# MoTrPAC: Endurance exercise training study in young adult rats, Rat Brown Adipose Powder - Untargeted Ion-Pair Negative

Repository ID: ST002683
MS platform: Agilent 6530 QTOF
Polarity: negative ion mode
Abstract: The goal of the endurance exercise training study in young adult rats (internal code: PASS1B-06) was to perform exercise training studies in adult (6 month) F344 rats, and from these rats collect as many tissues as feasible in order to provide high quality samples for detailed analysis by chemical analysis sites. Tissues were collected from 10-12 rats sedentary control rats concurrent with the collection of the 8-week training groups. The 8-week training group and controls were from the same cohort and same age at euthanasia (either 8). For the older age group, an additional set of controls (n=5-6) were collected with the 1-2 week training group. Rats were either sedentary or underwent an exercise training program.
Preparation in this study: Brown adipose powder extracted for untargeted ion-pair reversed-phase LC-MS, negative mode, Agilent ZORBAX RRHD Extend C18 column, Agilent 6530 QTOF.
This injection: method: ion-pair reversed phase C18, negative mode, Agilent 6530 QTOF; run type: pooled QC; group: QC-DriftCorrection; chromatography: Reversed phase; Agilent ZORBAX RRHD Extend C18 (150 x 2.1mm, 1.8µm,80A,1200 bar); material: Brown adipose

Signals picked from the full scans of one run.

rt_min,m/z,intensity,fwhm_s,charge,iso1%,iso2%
15.00,826.224,5.8e3,5,-,-,-
15.00,653.293,5.0e3,6,-,-,-
15.00,213.186,3.5e3,6,-,-,-
15.00,911.203,3.0e3,6,-,-,-
15.00,275.202,2.9e3,4,-,-,-
15.02,1124.654,1.0e4,5,1,68,27
15.02,655.422,8.3e3,6,1,49,16
15.02,1052.337,8.1e3,9,1,59,23
15.02,1019.611,7.6e3,5,1,61,23
15.02,1090.623,7.4e3,4,-,-,-
15.02,557.362,6.9e3,6,1,50,16
15.02,543.307,6.5e3,6,-,-,-
15.02,646.234,6.3e3,6,1,29,-
15.02,540.334,4.6e3,6,1,37,-
15.02,1104.589,3.7e3,4,-,-,-
15.04,663.325,1.2e4,7,1,29,-
15.04,995.611,1.1e4,4,1,63,-
15.04,660.350,8.6e3,6,1,37,18
15.04,1080.591,5.2e3,4,1,47,-
15.04,558.287,4.9e3,4,-,-,-
15.04,544.290,4.2e3,4,-,-,-
15.04,1097.678,4.2e3,4,-,-,-
15.04,731.212,4.0e3,8,1,23,-
15.04,504.310,4.0e3,5,-,-,-
15.04,1165.566,2.6e3,5,-,-,-
15.04,816.190,2.2e3,6,-,-,-
15.05,858.533,8.8e3,5,1,52,20
15.05,1006.210,7.9e3,7,1,31,-
15.05,1091.187,5.9e3,7,1,32,-
15.05,271.229,5.4e3,6,-,-,-
15.05,1176.166,4.2e3,7,1,32,-
15.05,830.501,4.2e3,7,1,55,-
15.05,943.511,3.1e3,5,1,56,-
15.07,349.207,5.0e3,5,-,-,-
15.07,447.216,4.9e3,5,-,-,-
15.07,671.354,4.1e3,6,1,36,-
15.07,1116.636,2.9e3,6,1,49,-
15.09,251.202,7.7e3,5,1,21,-
15.09,1050.320,5.7e3,8,1,61,-
15.09,433.238,5.4e3,6,1,35,-
15.09,496.233,4.7e3,7,-,-,-
15.09,568.253,3.6e3,5,-,-,-
15.09,679.306,3.4e3,7,-,-,-
15.10,767.260,7.1e3,6,1,42,-
15.10,852.238,5.5e3,5,1,29,-
15.10,937.217,3.8e3,5,-,-,-
15.10,611.274,3.3e3,5,1,38,-
15.10,567.291,2.9e3,5,-,-,-
15.10,1022.193,2.5e3,6,-,-,-
15.12,307.196,1.0e4,4,-,-,-
15.12,631.337,9.0e3,6,1,38,-
15.12,628.362,5.3e3,5,1,52,-
15.12,647.322,4.6e3,6,-,-,-
15.12,696.250,2.4e3,5,-,-,-
15.12,405.261,2.2e3,4,-,-,-
15.14,982.207,7.6e3,6,-,-,-
15.14,1067.186,5.0e3,6,1,47,-
15.14,1052.653,4.7e3,4,-,-,-
15.14,639.326,4.5e3,4,1,36,-
15.14,636.353,4.3e3,5,-,-,-
15.14,834.533,4.1e3,6,1,68,-
15.14,569.322,3.6e3,9,-,-,-
15.14,820.516,2.2e3,5,-,-,-
15.14,1161.631,2.2e3,4,-,-,-
15.15,897.231,1.1e4,6,1,32,-
15.15,573.423,6.3e3,4,1,51,-
15.15,1152.164,4.5e3,6,-,-,-
15.15,367.231,4.3e3,12,-,-,-
15.15,680.363,3.5e3,7,1,45,-
15.15,316.922,3.4e3,13,-,-,-
15.15,1137.630,3.1e3,4,-,-,-
15.15,457.401,2.2e3,4,-,-,-
15.17,571.854,8.3e3,13,-,-,-
15.17,486.876,7.8e3,12,-,-,-
15.17,473.230,6.0e3,4,1,21,-
15.17,509.155,5.7e3,12,1,36,-
15.17,401.899,5.2e3,13,-,-,-
15.17,607.261,4.6e3,5,-,-,-
15.17,996.742,3.6e3,10,-,-,-
15.17,656.367,3.0e3,7,-,-,-
15.17,558.209,3.0e3,4,-,-,-
15.17,1081.718,3.0e3,10,-,-,-
15.17,994.938,2.3e3,10,-,-,-
15.17,574.335,2.2e3,6,-,-,-
15.17,629.244,2.2e3,4,-,-,-
15.17,592.324,2.2e3,6,-,-,-
15.19,656.832,7.3e3,11,-,-,-
15.19,741.809,6.1e3,13,-,-,-
15.19,572.304,6.0e3,5,1,41,-
15.19,594.133,5.5e3,12,1,26,-
15.19,594.267,5.3e3,6,1,32,-
15.19,826.786,5.1e3,11,-,-,-
15.19,679.110,4.5e3,11,-,-,-
15.19,911.764,4.1e3,11,-,-,-
15.19,679.247,3.8e3,7,-,-,-
15.19,764.088,3.4e3,11,-,-,-
15.19,849.065,3.4e3,11,1,38,-
15.19,593.367,2.7e3,8,1,41,-
15.19,934.041,2.5e3,10,-,-,-
15.19,239.201,2.4e3,7,-,-,-
15.19,1166.695,2.4e3,8,-,-,-
15.19,764.223,2.2e3,5,-,-,-
15.20,438.269,5.9e3,5,-,-,-
15.20,297.244,3.5e3,7,-,-,-
15.20,570.326,3.0e3,10,-,-,-
15.22,971.189,5.8e3,5,1,27,-
15.22,502.295,5.5e3,6,1,32,-
15.22,231.944,3.7e3,14,-,-,-
15.22,205.083,3.4e3,6,-,-,-
15.22,1141.143,3.0e3,4,-,-,-
15.23,716.256,1.1e4,5,1,34,-
15.23,563.272,9.3e3,5,1,30,-
15.23,604.362,9.0e3,6,1,31,-
15.23,801.234,8.8e3,5,1,35,-
15.23,425.257,7.7e3,5,1,23,-
15.23,838.269,7.0e3,5,-,-,-
15.23,886.211,6.8e3,5,-,-,-
15.23,458.350,6.4e3,5,1,40,-
15.23,713.353,6.4e3,4,1,31,-
15.23,549.320,6.1e3,5,1,44,-
15.23,461.324,5.5e3,6,1,30,20
15.23,673.368,5.4e3,5,1,39,-
15.23,733.226,4.8e3,4,-,-,-
15.23,648.250,4.6e3,5,-,-,-
15.23,386.195,4.5e3,4,-,-,-
15.23,1056.166,4.1e3,5,-,-,-
15.23,543.326,3.5e3,6,-,-,-
15.23,161.093,3.3e3,4,-,-,-
15.23,383.222,3.2e3,3,-,-,-
15.23,692.316,3.0e3,6,1,34,-
15.23,719.275,2.9e3,5,-,-,-
15.23,940.622,2.8e3,3,1,44,-
15.23,818.203,2.6e3,4,-,-,-
15.23,670.395,2.6e3,5,-,-,-
15.23,1093.200,2.6e3,4,-,-,-
15.23,461.364,2.5e3,7,-,-,-
15.25,687.385,1.1e4,5,1,30,-
15.25,585.305,8.5e3,5,-,-,-
15.25,753.292,7.6e3,5,1,47,-
15.25,924.372,7.3e3,5,1,47,23
15.25,481.331,5.3e3,4,-,-,-
15.25,469.285,4.3e3,5,-,-,-
15.25,923.245,3.9e3,4,-,-,-
15.25,460.284,3.7e3,5,-,-,-
15.25,684.409,3.6e3,6,1,50,-
15.25,1008.225,3.3e3,4,-,-,-
15.25,382.254,3.0e3,6,-,-,-
15.25,665.343,2.9e3,4,-,-,-
15.25,398.327,2.2e3,6,-,-,-
15.27,622.234,8.8e3,5,1,21,-
15.27,707.212,5.7e3,4,1,17,-
15.27,973.627,5.7e3,5,-,-,-
15.27,792.192,4.2e3,3,-,-,-
15.27,1163.645,3.4e3,4,1,68,-
15.27,513.311,3.1e3,5,-,-,-
15.27,1041.633,2.7e3,4,-,-,-
15.27,521.310,2.3e3,6,-,-,-
15.27,1126.606,2.3e3,6,1,57,-
15.28,1032.588,1.1e4,5,1,48,17
15.28,359.220,8.6e3,5,-,-,-
15.28,1078.669,7.5e3,4,1,60,-
15.28,534.282,6.4e3,5,-,-,-
15.28,1019.651,5.5e3,5,1,55,23
15.28,1117.566,4.9e3,5,1,50,-
15.28,515.279,2.9e3,7,-,-,-
15.28,727.413,2.6e3,9,1,49,-
15.28,905.565,2.3e3,7,-,-,-
15.30,528.473,4.3e3,11,-,-,-
15.30,382.295,2.4e3,4,-,-,-
15.30,664.417,2.4e3,8,1,39,-
15.32,540.331,6.8e3,5,1,37,-
15.32,455.410,6.4e3,5,-,-,-
15.32,1134.656,5.2e3,5,1,62,23
15.32,806.502,5.0e3,8,1,79,37
15.32,820.516,4.2e3,8,1,47,22
15.32,721.327,3.4e3,10,1,32,-
15.32,1131.679,3.3e3,5,1,46,29
15.32,804.535,3.2e3,4,-,-,-
15.32,530.305,2.7e3,5,-,-,-
15.32,718.353,2.4e3,9,1,51,-
15.32,792.486,2.3e3,9,-,-,-
15.33,472.232,1.0e4,6,1,26,-
15.33,143.991,6.0e3,9,-,-,-
15.33,394.182,3.0e3,5,-,-,-
15.33,391.207,2.9e3,5,-,-,-
15.33,724.302,2.9e3,9,-,-,-
15.33,353.216,2.6e3,12,-,-,-
15.33,982.671,2.5e3,5,-,-,-
15.33,904.569,2.3e3,6,-,-,-
15.35,409.237,1.1e4,7,-,-,-
15.35,1045.667,9.8e3,5,1,60,20
15.35,351.221,6.9e3,5,-,-,-
15.35,950.386,6.6e3,6,1,41,19
15.35,484.364,5.7e3,7,1,34,-
15.35,1067.649,4.5e3,4,1,57,-
15.35,381.246,3.8e3,13,-,-,-
15.35,1152.625,3.4e3,4,1,44,-
15.35,569.346,3.2e3,6,-,-,-
15.35,265.217,2.8e3,4,-,-,-
15.35,502.373,2.6e3,5,1,35,-
15.37,982.208,1.1e4,5,1,32,-
15.37,572.317,1.1e4,6,1,34,-
15.37,1004.336,9.7e3,8,1,49,21
15.37,1067.186,5.3e3,11,1,34,-
15.37,742.271,4.7e3,6,-,-,-
15.37,1152.163,3.9e3,6,1,39,-
15.37,487.340,3.6e3,6,1,33,-
15.37,405.223,3.0e3,4,-,-,-
15.37,608.356,3.0e3,10,-,-,-
15.37,1026.317,2.3e3,7,-,-,-
15.37,827.250,2.2e3,8,-,-,-
15.38,321.210,1.1e4,4,1,22,-
15.38,1058.603,8.9e3,5,1,61,17
15.38,684.297,4.9e3,5,-,-,-
15.38,1143.579,4.6e3,5,1,50,-
15.38,966.638,3.5e3,5,1,57,-
15.40,957.594,1.0e4,5,1,53,-
15.40,363.220,4.4e3,4,-,-,-
15.40,979.577,4.3e3,5,1,75,-
15.40,541.292,3.5e3,5,-,-,-
15.40,1064.552,2.9e3,4,1,53,-
15.40,645.278,2.3e3,4,-,-,-
15.42,1078.667,1.1e4,6,1,57,18
15.42,1030.352,1.1e4,9,1,56,23
15.42,818.204,9.3e3,7,1,27,-
15.42,1084.618,6.7e3,5,1,68,27
15.42,903.181,6.3e3,7,1,25,-
15.42,665.341,6.3e3,5,-,-,-
15.42,662.367,5.4e3,6,1,36,18
15.42,1163.645,5.4e3,7,1,65,23
15.42,988.158,4.5e3,7,-,-,-
15.42,1169.596,4.4e3,5,1,57,-
15.42,1073.136,3.3e3,7,1,32,-
15.42,437.291,3.1e3,5,-,-,-
15.43,1104.683,7.5e3,5,1,64,23
15.43,1189.661,3.5e3,5,1,65,-
15.43,1052.335,3.4e3,9,1,51,-
15.43,566.351,2.9e3,7,1,41,-
15.43,715.369,2.8e3,4,1,45,-
15.43,613.287,2.7e3,5,1,38,-
15.43,666.353,2.5e3,5,-,-,-
15.43,506.325,2.4e3,6,-,-,-
15.45,774.565,1.1e4,4,1,50,17
15.45,507.442,1.1e4,5,1,38,-
15.45,923.247,1.1e4,6,1,38,13
15.45,729.387,1.0e4,5,1,40,-
15.45,1008.224,7.5e3,6,1,37,-
15.45,748.550,6.9e3,5,1,45,-
15.45,255.228,5.7e3,4,-,-,-
15.45,529.425,5.7e3,4,1,35,-
15.45,1093.201,5.0e3,6,1,37,-
15.45,498.248,3.6e3,6,-,-,-
15.45,420.198,3.5e3,6,-,-,-
15.45,633.353,3.5e3,6,1,52,-
15.45,435.129,2.7e3,6,-,-,-
15.45,1158.112,2.3e3,6,-,-,-
15.45,423.173,2.2e3,4,-,-,-
15.47,395.248,7.2e3,5,1,31,-
15.47,848.581,6.7e3,5,1,56,-
15.47,656.832,5.7e3,6,-,-,-
15.47,741.809,5.2e3,6,-,-,-
15.47,603.439,4.9e3,5,-,-,-
15.47,826.786,4.2e3,5,-,-,-
15.47,1178.178,4.0e3,6,1,32,-
15.47,417.224,3.8e3,5,-,-,-
15.47,457.400,3.6e3,6,-,-,-
15.47,435.253,3.4e3,8,-,-,-
15.47,821.435,2.8e3,4,1,58,-
15.48,822.573,5.0e3,4,-,-,-
15.48,655.472,3.8e3,4,-,-,-
15.48,996.745,3.1e3,6,-,-,-
15.48,315.233,2.9e3,5,-,-,-
15.48,313.171,2.7e3,16,-,-,-
15.48,494.214,2.5e3,5,-,-,-
15.50,413.291,7.5e3,5,-,-,-
15.50,1110.189,3.6e3,7,-,-,-
15.52,439.275,7.9e3,4,1,23,-
15.52,1094.653,7.1e3,6,1,52,24
15.52,1120.668,4.8e3,6,1,66,31
15.52,1179.632,3.9e3,6,1,50,-
15.52,763.327,3.0e3,5,1,44,-
15.52,949.542,2.4e3,4,-,-,-
15.53,241.217,1.0e4,5,1,25,-
15.53,766.302,4.6e3,6,1,39,-
15.53,640.348,2.6e3,7,-,-,-
15.53,654.364,2.5e3,6,1,36,-
15.53,576.362,2.3e3,9,1,54,-
15.55,1109.185,8.9e3,8,-,-,-
15.55,1194.163,5.9e3,7,1,36,15
15.55,743.448,5.7e3,7,1,46,-
15.55,483.301,5.0e3,5,-,-,-
15.55,1058.591,4.9e3,5,-,-,-
15.55,518.287,3.8e3,4,-,-,-
15.55,1143.572,3.4e3,5,-,-,-
15.55,499.280,2.3e3,5,1,46,-
15.57,606.239,7.2e3,6,1,27,-
15.57,691.216,4.5e3,6,1,39,-
15.57,925.540,4.4e3,3,1,67,-
15.57,776.194,4.3e3,6,-,-,-
15.57,504.309,3.0e3,8,-,-,-
15.57,527.327,2.9e3,6,-,-,-
15.57,946.147,2.5e3,6,-,-,-
15.57,401.339,2.2e3,7,-,-,-
15.58,538.351,9.3e3,6,1,31,-
15.58,470.213,9.0e3,5,1,17,-
15.58,473.189,6.4e3,5,1,25,-
15.58,467.239,5.2e3,6,1,34,-
15.58,798.565,4.9e3,6,1,49,-
15.58,861.172,3.8e3,5,-,-,-
15.58,714.432,3.2e3,4,-,-,-
15.58,782.568,3.0e3,5,1,69,-
15.58,824.588,2.9e3,5,-,-,-
15.58,626.307,2.6e3,6,-,-,-
15.58,796.258,2.5e3,7,-,-,-
15.60,623.417,1.2e4,6,1,35,16
15.60,609.351,7.4e3,5,1,37,-
15.60,485.144,5.3e3,5,-,-,-
15.60,737.487,3.6e3,5,1,50,-
15.60,711.283,2.9e3,6,1,35,-
15.60,482.170,2.3e3,4,-,-,-
15.62,466.296,9.9e3,5,-,-,-
15.62,631.260,6.6e3,6,-,-,-
15.62,594.342,4.4e3,5,-,-,-
15.62,801.214,3.7e3,5,-,-,-
15.62,606.378,3.1e3,10,1,42,-
15.62,546.285,3.1e3,8,-,-,-
15.62,886.193,3.0e3,6,-,-,-
15.62,699.384,3.0e3,6,1,43,-
15.62,520.313,2.9e3,5,-,-,-
15.62,812.582,2.9e3,5,-,-,-
15.62,651.079,2.7e3,23,-,-,-
15.62,708.396,2.7e3,7,1,39,-
15.62,505.374,2.2e3,6,-,-,-
15.63,605.455,8.2e3,3,-,-,-
15.63,475.246,5.4e3,5,-,-,-
15.63,716.238,5.0e3,5,-,-,-
15.63,650.370,3.1e3,10,1,30,-
15.63,971.171,2.7e3,5,-,-,-
15.65,632.257,7.1e3,6,1,30,-
15.65,656.314,6.4e3,7,1,39,-
15.65,826.269,6.2e3,7,1,33,15
15.65,911.246,5.0e3,7,1,33,-
15.65,741.291,4.4e3,6,1,30,-
15.65,996.224,4.3e3,5,1,41,-
15.65,596.281,3.2e3,4,-,-,-
15.65,1166.178,2.3e3,7,1,45,-
15.65,458.170,2.3e3,7,-,-,-
15.65,1142.120,2.2e3,6,-,-,-
15.67,443.239,1.0e4,6,1,27,-
15.67,788.581,9.0e3,4,1,51,-
15.67,449.188,8.7e3,6,1,26,-
15.67,547.278,7.9e3,6,1,41,-
15.67,717.233,6.8e3,5,1,25,-
15.67,802.211,4.8e3,7,1,33,-
15.67,774.565,4.2e3,5,1,47,-
15.67,887.189,3.5e3,7,1,30,-
15.67,972.164,3.5e3,7,-,-,-
15.67,765.275,3.2e3,6,1,42,-
15.67,748.437,3.1e3,5,1,39,-
15.67,1057.143,3.0e3,7,-,-,-
15.67,1081.200,2.9e3,6,1,37,-
15.67,531.193,2.7e3,6,-,-,-
15.67,870.566,2.5e3,5,-,-,-
15.68,461.143,1.0e4,6,1,22,40
15.68,666.432,9.4e3,5,1,46,-
15.68,883.676,8.0e3,5,1,75,-
15.68,680.296,5.9e3,6,-,-,-
15.68,609.526,5.5e3,6,1,46,-
15.68,528.217,3.3e3,6,-,-,-
15.72,826.786,1.2e4,22,-,-,-
15.72,401.899,1.1e4,23,-,-,-
15.72,996.741,8.8e3,20,-,-,-
15.72,416.284,4.3e3,4,-,-,-
15.72,566.102,3.2e3,10,-,-,-
15.72,481.125,3.0e3,24,-,-,-
15.72,1038.018,2.6e3,12,-,-,-
15.72,567.342,2.4e3,7,-,-,-
15.73,631.470,4.8e3,4,1,36,-
15.73,626.347,4.2e3,4,-,-,-
15.73,387.285,2.9e3,6,-,-,-
15.75,565.288,4.6e3,7,1,32,-
15.75,650.265,4.1e3,5,-,-,-
15.75,384.312,3.9e3,6,-,-,-
15.75,706.313,3.0e3,5,-,-,-
15.75,735.241,2.9e3,5,-,-,-
15.75,681.487,2.6e3,4,-,-,-
15.75,820.219,2.3e3,6,-,-,-
15.77,411.252,1.2e4,5,1,30,-
15.77,852.613,6.6e3,4,1,51,-
15.77,540.366,4.8e3,6,1,44,-
15.77,450.300,3.4e3,4,1,31,-
15.77,802.597,2.5e3,5,1,68,-
15.77,905.200,2.4e3,4,-,-,-
15.77,798.275,2.2e3,7,-,-,-
15.78,1180.194,8.9e3,8,1,34,12
15.78,1108.715,7.9e3,5,1,58,-
15.78,494.300,5.6e3,95,-,-,-
15.78,1193.691,4.2e3,5,1,67,30
15.78,805.438,4.0e3,5,1,52,-
15.80,1095.217,1.1e4,9,1,31,12
